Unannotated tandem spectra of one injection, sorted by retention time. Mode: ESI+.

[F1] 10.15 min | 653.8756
vs [> 60 %]:
527.2593 610.2888
s [25–60 %]:
509.2571 511.2510 513.2787 525.2708 608.2548 611.2894 636.2413 638.2347
m [5–25 %]:
396.2228 407.1369 423.3395 507.2384 508.3011 512.2775 528.2914 609.2908

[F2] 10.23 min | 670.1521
vs [> 60 %]:
241.0694 652.3111
s [25–60 %]:
223.0083 228.0780 303.2223 515.3680 624.4113 653.3795
m [5–25 %]:
313.1959 359.1820 385.3493 402.3315 430.2515 443.2039 462.0843 516.3330 625.3053 650.3257

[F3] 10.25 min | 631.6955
vs [> 60 %]:
612.2487
s [25–60 %]:
613.2288 614.2460
m [5–25 %]:
232.0811 275.2265 323.0294 485.2461 526.2455 594.2602 615.2212
w [≤ 5 %]:
214.0693 306.0266 353.9406 400.2538 471.1715 525.2360 527.3122 603.3794

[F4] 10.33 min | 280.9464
vs [> 60 %]:
152.9641 167.0465 194.0427
s [25–60 %]:
109.0089 121.0415 122.8922 125.0718 134.0842 137.0905 149.0536 153.9880 155.1380 159.0362 162.9926 181.1158 195.0707 233.1340 251.1155

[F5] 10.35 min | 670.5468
vs [> 60 %]:
652.3468
s [25–60 %]:
653.2159
m [5–25 %]:
210.0529 214.0392 228.1100 241.0544 273.0527 303.3202 364.1081 441.2551 443.0924 525.2863 543.3059 544.2937 624.3506 638.9851 651.2785 654.2499

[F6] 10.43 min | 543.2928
vs [> 60 %]:
272.0093 525.0081
m [5–25 %]:
243.0131 273.0106 524.0255 526.0314
w [≤ 5 %]:
242.0270 243.9881 270.9450 274.0034 285.0374 494.0176 495.0945 497.0408 510.0043 510.9578 512.1177 527.0641

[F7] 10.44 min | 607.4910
vs [> 60 %]:
573.9769
s [25–60 %]:
301.0155 574.9667
m [5–25 %]:
197.0214 247.0367 265.0093 289.1649 467.2622 485.2654 503.1817 508.2877 536.2586 541.8840 553.2216 554.2865 559.2922 571.3141 589.1797

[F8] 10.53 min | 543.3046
vs [> 60 %]:
271.9800 525.0270
m [5–25 %]:
242.9519 272.9614 285.0291 497.0572 510.9964 523.9863 525.9858 527.0323
w [≤ 5 %]:
243.9911 270.9696 285.9406 486.0054 493.9987 497.9881 501.0421 510.0847

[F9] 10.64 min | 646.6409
vs [> 60 %]:
628.2846
s [25–60 %]:
232.0727 627.3096 629.2636
m [5–25 %]:
214.0603 283.0317 289.2183 290.2421 345.2924 363.2524 396.2816 397.1857 414.2593 481.2383 499.2736 603.2574 610.2677 630.2202

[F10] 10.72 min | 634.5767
vs [> 60 %]:
336.0989 521.1719 549.2141
s [25–60 %]:
308.0944 421.1581
m [5–25 %]:
218.0565 236.0877 326.0820 337.0851 354.0967 422.2090 449.1947 522.1973 550.2120
w [≤ 5 %]:
309.0454 355.1261 450.2642 523.1865

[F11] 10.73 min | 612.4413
vs [> 60 %]:
196.0621
s [25–60 %]:
214.0901 499.2150
m [5–25 %]:
186.0812 197.0829 215.0830 399.1814 500.1788 584.2169
w [≤ 5 %]:
278.9711 286.0622 400.1416 417.0264 427.1945 444.8801 445.1231 585.1827 594.1907

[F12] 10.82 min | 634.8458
vs [> 60 %]:
521.2272
s [25–60 %]:
308.0854 336.1006 522.1970
m [5–25 %]:
197.0168 218.0487 301.0541 317.2381 421.1544 449.1440 495.2177 507.1988 513.2616 549.2231 563.2493 581.2855 599.2453 617.2330

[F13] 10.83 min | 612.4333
vs [> 60 %]:
196.0930
s [25–60 %]:
214.0631 499.2038
m [5–25 %]:
168.0479 186.0682 197.1377 399.1575 427.2103 500.2312 584.2481 585.2454
w [≤ 5 %]:
215.0709 247.0671 286.0569 314.1849 346.2112 400.1974 445.0779

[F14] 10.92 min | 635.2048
vs [> 60 %]:
507.1861 521.1816
s [25–60 %]:
308.0910 421.1573
m [5–25 %]:
218.0431 280.0089 294.0438 309.0353 322.0935 336.1253 337.1544 407.1783 435.1532 508.1434 522.1718 549.2326 599.2567 617.2860

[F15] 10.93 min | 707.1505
vs [> 60 %]:
688.2958
s [25–60 %]:
261.0471 303.2689 581.2152 689.3005
m [5–25 %]:
352.0851 359.2436 368.1666 377.2988 428.2610 429.2746 430.2456 513.2916 514.3719 579.2515 595.2393 670.3413 690.1965

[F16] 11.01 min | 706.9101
vs [> 60 %]:
579.2230
s [25–60 %]:
352.1245 580.1837 688.2321
m [5–25 %]:
232.1071 261.0380 350.1259 366.1024 368.0937 370.1540 428.2894 477.2834 479.1365 581.2085 593.2168 606.2729 634.2607 689.2520

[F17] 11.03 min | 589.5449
vs [> 60 %]:
553.2402 571.2352
s [25–60 %]:
265.0530 535.2502 541.2861 554.2386
m [5–25 %]:
266.0796 283.0965 289.2058 445.2011 523.2668 524.3098 527.3116 536.2898 542.3051 572.2692 573.3597
w [≤ 5 %]:
573.0201

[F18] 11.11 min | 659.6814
vs [> 60 %]:
642.3060
s [25–60 %]:
303.1868 641.3223 643.2441
m [5–25 %]:
214.0641 232.0474 283.0294 285.2426 301.0804 304.2206 359.2462 377.2184 400.2066 428.2668 429.2643 513.3082 624.4202 644.2910

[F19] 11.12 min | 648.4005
vs [> 60 %]:
336.1050 535.1992
s [25–60 %]:
308.0811 350.1540 435.2129 463.1744 521.2020 563.2155
m [5–25 %]:
322.1704 337.1020 351.1968 421.1675 436.1931 464.1990 522.2109 536.2213 549.2323 564.2020

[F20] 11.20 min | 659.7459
vs [> 60 %]:
642.2696
s [25–60 %]:
303.2258
m [5–25 %]:
214.0211 232.0476 283.0921 304.2079 359.2095 400.1101 410.2810 428.2797 451.1602 495.3009 496.1280 511.3621 513.3289 641.3105 643.2805 644.2491

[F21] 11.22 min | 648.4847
vs [> 60 %]:
336.0722 521.1753 535.2134
s [25–60 %]:
308.0720 350.1019 435.1642 563.2047
m [5–25 %]:
218.0463 232.0494 309.0483 322.0324 337.0916 351.0634 421.1257 436.1733 463.2080 522.1932 536.1661

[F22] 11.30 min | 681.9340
vs [> 60 %]:
553.3234 555.3080 636.3224 638.2897 664.3090
s [25–60 %]:
535.2917 536.3021 537.2970 637.3575 665.3174 666.3053
m [5–25 %]:
405.1437 407.1898 424.2727 554.2162 556.3351 639.3594 667.2962

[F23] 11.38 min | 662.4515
vs [> 60 %]:
336.1118 549.1909
s [25–60 %]:
449.1810
m [5–25 %]:
218.0638 337.1173 354.0830 450.1755 550.1703
w [≤ 5 %]:
219.0053 236.0825 338.0602 350.1064 463.1394 467.2191 477.0890 535.1530 550.3763 551.2288

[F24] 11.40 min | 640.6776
vs [> 60 %]:
196.0637
s [25–60 %]:
214.0857 427.2433 527.2312
m [5–25 %]:
197.0205 210.0519 215.0367 314.0398 426.9346 528.1992 612.2924 613.1592
w [≤ 5 %]:
185.9922 228.0470 315.0941 413.8976 428.1788 445.1221

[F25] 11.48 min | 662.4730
vs [> 60 %]:
336.1271 549.2407
s [25–60 %]:
449.2203 535.1868
m [5–25 %]:
218.0604 232.1093 233.0791 308.0468 337.0876 350.1490 354.1526 435.1677 450.1862 477.1900 536.2673 550.2604 577.1956 642.3033

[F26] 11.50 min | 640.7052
vs [> 60 %]:
196.0833 210.1099 214.0242
s [25–60 %]:
228.0713 513.1887 527.2193
m [5–25 %]:
186.0132 197.1605 200.0475 211.1323 413.1844 426.8971 427.1829 445.0982 514.2565 528.1789 612.3160 613.2900

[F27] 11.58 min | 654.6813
vs [> 60 %]:
196.0851 210.1109
s [25–60 %]:
214.0740 228.0751 441.1758 527.1807 541.2306 626.3057
m [5–25 %]:
186.0601 211.1188 328.0556 427.2141 499.2016 542.0792 627.3005
w [≤ 5 %]:
197.0650 215.0464 314.0800

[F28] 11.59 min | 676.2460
vs [> 60 %]:
336.1159 563.2335
s [25–60 %]:
350.1087 463.2134 549.2090
m [5–25 %]:
218.0186 232.0970 247.0084 337.1228 351.1221 354.1414 368.1065 449.1665 550.2327 564.2006 656.2481
w [≤ 5 %]:
303.1989 477.1647

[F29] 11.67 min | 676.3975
vs [> 60 %]:
336.1187 563.2258
s [25–60 %]:
350.1319 463.2169 549.2020 564.1937
m [5–25 %]:
218.0701 232.0809 337.1295 351.1129 354.1277 449.1753 464.2217 550.2401 565.2308
w [≤ 5 %]:
236.0430 250.1219 368.1848

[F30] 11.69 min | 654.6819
vs [> 60 %]:
196.0739 210.1039
s [25–60 %]:
214.0967 527.2268 541.2290 626.2551
m [5–25 %]:
186.0418 197.1253 200.0758 211.1010 228.0729 314.0930 427.1587 441.1850 528.2922 542.2236
w [≤ 5 %]:
215.0622 428.1905

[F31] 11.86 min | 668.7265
vs [> 60 %]:
210.0675
s [25–60 %]:
228.0774 541.2299
m [5–25 %]:
196.0887 200.0712 211.0835 214.0835 441.2086 455.2030 459.1335 542.2380 555.2290 640.3928
w [≤ 5 %]:
197.0786 201.0876 229.1094 328.1652 442.1116

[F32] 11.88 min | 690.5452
vs [> 60 %]:
350.1099 563.2302
s [25–60 %]:
336.1238 463.2218 577.2129
m [5–25 %]:
218.0544 232.0687 337.1087 351.1226 354.1042 368.1826 464.3017 477.2223 564.2145 578.2433
w [≤ 5 %]:
232.9689 352.0993 565.1952

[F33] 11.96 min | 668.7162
vs [> 60 %]:
210.0785
s [25–60 %]:
228.0950
m [5–25 %]:
196.0705 211.1128 214.0920 441.2022 455.1871 541.2347 542.2294 555.2877 640.2832
w [≤ 5 %]:
200.1418 229.0878 328.1449 442.2106 459.1622 543.2748 641.4592

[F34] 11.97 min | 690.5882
vs [> 60 %]:
350.1390 563.2114
s [25–60 %]:
336.0938 463.2380 577.2673
m [5–25 %]:
232.0615 250.0910 337.0899 351.1375 368.1412 464.2300 477.2184 564.2177 578.2606
w [≤ 5 %]:
218.0273 352.1467 478.1918 565.1901

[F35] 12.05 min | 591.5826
vs [> 60 %]:
291.1736 397.0640 487.2513
s [25–60 %]:
196.9781 229.0178 247.0076 265.0800 273.1865 283.0005 301.0606 469.2453 555.2847 573.1980
m [5–25 %]:
179.0910 274.2745 443.2672 470.2252 511.3374

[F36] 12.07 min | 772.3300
vs [> 60 %]:
497.2137 670.2245
s [25–60 %]:
437.2719 511.1060 536.4282 537.3360 596.8343 669.2241 726.1840
m [5–25 %]:
346.2719 497.0233 499.2713 514.1466 534.3660 610.8027 668.3032 690.5219 725.2090

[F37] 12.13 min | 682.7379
vs [> 60 %]:
210.1042
s [25–60 %]:
228.0876 555.2252
m [5–25 %]:
211.1577 455.2466 473.1593 556.2266 654.3423
w [≤ 5 %]:
199.9011 200.1120 227.2860 229.0871 328.1326 427.1781 456.2367 457.2202 472.7605 655.2838

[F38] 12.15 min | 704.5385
vs [> 60 %]:
350.1149 577.2337
s [25–60 %]:
477.2315 578.2601
m [5–25 %]:
232.0593 351.1454 368.1334 478.2338 579.2379
w [≤ 5 %]:
210.1514 233.1151 250.0858 268.1115 352.1379 495.2249 660.3400

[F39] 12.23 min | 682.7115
vs [> 60 %]:
210.1136
s [25–60 %]:
228.0919 555.2471
m [5–25 %]:
200.1317 211.0868 455.2206 456.1617 556.2480 654.3018
w [≤ 5 %]:
229.1241 328.1568 428.4175 473.0953 527.2441 528.2841 554.7665 654.0250 655.3144

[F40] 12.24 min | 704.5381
vs [> 60 %]:
350.1301 577.2379
s [25–60 %]:
477.1914
m [5–25 %]:
232.0657 250.0112 351.1134 368.1565 578.2369
w [≤ 5 %]:
210.1023 233.0740 352.1168 369.1476 478.1744 495.2300 579.2421 590.2535 660.3420 685.2778

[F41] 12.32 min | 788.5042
vs [> 60 %]:
393.1467 436.2404 513.1644 613.2584 707.3074 708.4439 741.3254
s [25–60 %]:
409.2772 435.2611 437.1259 503.0534 515.2028 531.2090 593.6039 615.1124 706.6492 712.3024 744.4035

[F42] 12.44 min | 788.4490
vs [> 60 %]:
435.1465 512.9313
s [25–60 %]:
437.1472 706.9462 707.3732 740.2056
m [5–25 %]:
277.2409 337.2718 436.2106 453.4281 512.7135 531.0700 551.0841 554.8785 593.7263 634.0484 653.3602 696.3345

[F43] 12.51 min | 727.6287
vs [> 60 %]:
682.3356
s [25–60 %]:
210.0796
m [5–25 %]:
228.1320 455.2363 555.2662 683.3174
w [≤ 5 %]:
211.1214 229.2195 435.2427 453.3653 473.1725 556.2790 654.3756 655.2954 684.2811 708.4396

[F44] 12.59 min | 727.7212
vs [> 60 %]:
682.3502
s [25–60 %]:
683.3199
m [5–25 %]:
210.0920 228.0629 455.2164 555.2122
w [≤ 5 %]:
211.0273 229.0731 328.1251 435.2762 453.2716 472.8856 473.2135 556.2557 654.3083 681.5212 684.0812 684.3113

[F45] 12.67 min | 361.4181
vs [> 60 %]:
166.9948 193.0219
s [25–60 %]:
152.9651 155.0316 189.0270 235.0034
m [5–25 %]:
109.0434 122.9594 124.8909 134.9494 137.0812 151.0965 161.0602 165.1039 175.0740 206.9844 217.0646 230.9574

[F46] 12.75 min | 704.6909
vs [> 60 %]:
350.1158 577.2463
s [25–60 %]:
477.2085
m [5–25 %]:
232.0769 250.1142 351.1517 368.1399 478.2079 578.2092 579.2784
w [≤ 5 %]:
210.0709 233.0492 336.0948 352.1762 369.1108 495.2178 590.2610 591.2311

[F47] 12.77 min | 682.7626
vs [> 60 %]:
210.0842
s [25–60 %]:
228.0878 555.2591
m [5–25 %]:
200.0666 211.0996 455.2410 556.2446 654.2804
w [≤ 5 %]:
229.1063 296.1061 328.1621 456.2798 457.3642 472.7501 473.2049 557.2277 655.3939 664.5720

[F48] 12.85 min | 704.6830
vs [> 60 %]:
350.1326 577.2312
s [25–60 %]:
477.2441 578.2399
m [5–25 %]:
232.0652 351.1286 368.1668
w [≤ 5 %]:
209.9630 233.1195 250.0839 352.1862 369.1377 478.2445 495.2534 496.2855 579.2283 590.1875 661.4073

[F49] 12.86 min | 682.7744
vs [> 60 %]:
210.1019
s [25–60 %]:
228.0734 555.2303
m [5–25 %]:
200.1150 211.0855 455.2582 456.2306 556.2559 654.3556
w [≤ 5 %]:
224.1471 229.1108 230.0592 328.1930 428.2843 472.7195 473.2524 655.3179 677.3578

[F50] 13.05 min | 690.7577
vs [> 60 %]:
350.1277 563.2373 577.2369
s [25–60 %]:
336.1208 564.2257
m [5–25 %]:
232.1123 337.0686 351.1107 368.1318 463.1736 477.2051 578.2142 682.3354 683.3029
w [≤ 5 %]:
210.1569 250.0327 354.0809 565.1979

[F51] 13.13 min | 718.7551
vs [> 60 %]:
364.1373 591.2706
s [25–60 %]:
350.1740 592.2490
m [5–25 %]:
232.1154 246.0926 351.1209 365.1616 368.1456 477.2298 491.2135
w [≤ 5 %]:
264.0998 366.1943 382.1709 383.2379 492.2026 509.2322 593.2434

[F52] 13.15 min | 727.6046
vs [> 60 %]:
682.3231
s [25–60 %]:
683.3330
m [5–25 %]:
210.0869 228.1170 363.2298 455.1838 555.3285
w [≤ 5 %]:
211.0744 228.9702 435.1057 435.3014 436.2390 453.2961 472.8243 473.1509 556.2388 653.6937 704.1337

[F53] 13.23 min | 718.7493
vs [> 60 %]:
364.1571 591.2605
m [5–25 %]:
232.0683 246.0976 350.1398 365.1421 368.1790 477.2134 491.2200 492.2578 592.2102 593.2413
w [≤ 5 %]:
250.0839 264.0908 351.1582 366.0966 382.1348 478.2792

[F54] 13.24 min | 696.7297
vs [> 60 %]:
210.0843 224.1250 569.2384
s [25–60 %]:
228.0752 242.0770 469.2361
m [5–25 %]:
211.1425 225.1376 342.2715 455.2599 470.2791 570.2589 668.2454 690.3842 691.3694 692.2827
w [≤ 5 %]:
200.1099 693.4752

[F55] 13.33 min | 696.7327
vs [> 60 %]:
210.0848 224.1157
s [25–60 %]:
228.1056 242.1070 569.2417 570.2704
m [5–25 %]:
211.1089 225.1334 229.0719 342.1187 455.2368 469.2209 668.3701 691.2639
w [≤ 5 %]:
200.1856 328.0499 487.1910 692.3340

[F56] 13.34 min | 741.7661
vs [> 60 %]:
696.3537
s [25–60 %]:
697.3195
m [5–25 %]:
210.1074 224.0837 228.0899
w [≤ 5 %]:
225.0125 229.1676 242.0932 455.1920 469.2525 473.2862 569.3080 570.3514 668.4514 698.3771

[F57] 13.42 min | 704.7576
vs [> 60 %]:
350.1288 577.2161
s [25–60 %]:
477.2336 578.2189
m [5–25 %]:
232.0542 250.0743 351.1375 368.1346 478.2222
w [≤ 5 %]:
210.0665 233.0214 321.9612 352.1810 369.1256 495.2621 496.2031 573.3557 579.3257

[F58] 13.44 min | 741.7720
vs [> 60 %]:
696.3472
s [25–60 %]:
697.3290
m [5–25 %]:
210.0883 224.1048 228.1028 569.3279
w [≤ 5 %]:
211.0355 225.1308 242.1100 454.2925 469.0937 469.3058 470.2101 487.2335 570.2577 668.3815 695.3964 698.3636

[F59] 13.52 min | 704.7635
vs [> 60 %]:
350.1031 577.2338
s [25–60 %]:
477.2227 578.2219
m [5–25 %]:
232.1029 351.1207 368.0997 478.1994
w [≤ 5 %]:
210.1042 233.1138 234.1180 250.0771 268.1764 352.1368 495.3048 579.1910 660.3325

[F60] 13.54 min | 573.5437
vs [> 60 %]:
555.2330 556.4003
s [25–60 %]:
529.3102 538.4607 557.4132
m [5–25 %]:
259.1866 265.0922 273.1062 276.3073 280.2142 283.0150 469.2870 510.4875 511.2553 512.3079 530.3065 537.3032 539.4677

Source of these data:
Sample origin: Fungi
Mass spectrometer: amaZon X
Study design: Crude extracts of many fungal strains isolated from plant root endosphere were profiled by UPLC-ESI-MS/MS for chemotaxonomy. Each run is a different strain in pure culture.
Preparation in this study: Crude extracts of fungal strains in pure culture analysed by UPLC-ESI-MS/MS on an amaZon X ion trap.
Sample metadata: setting: root endosphere isolate; method: UPLC-ESI-MS/MS, amaZon X; material: crude extract of pure fungal culture
Dataset: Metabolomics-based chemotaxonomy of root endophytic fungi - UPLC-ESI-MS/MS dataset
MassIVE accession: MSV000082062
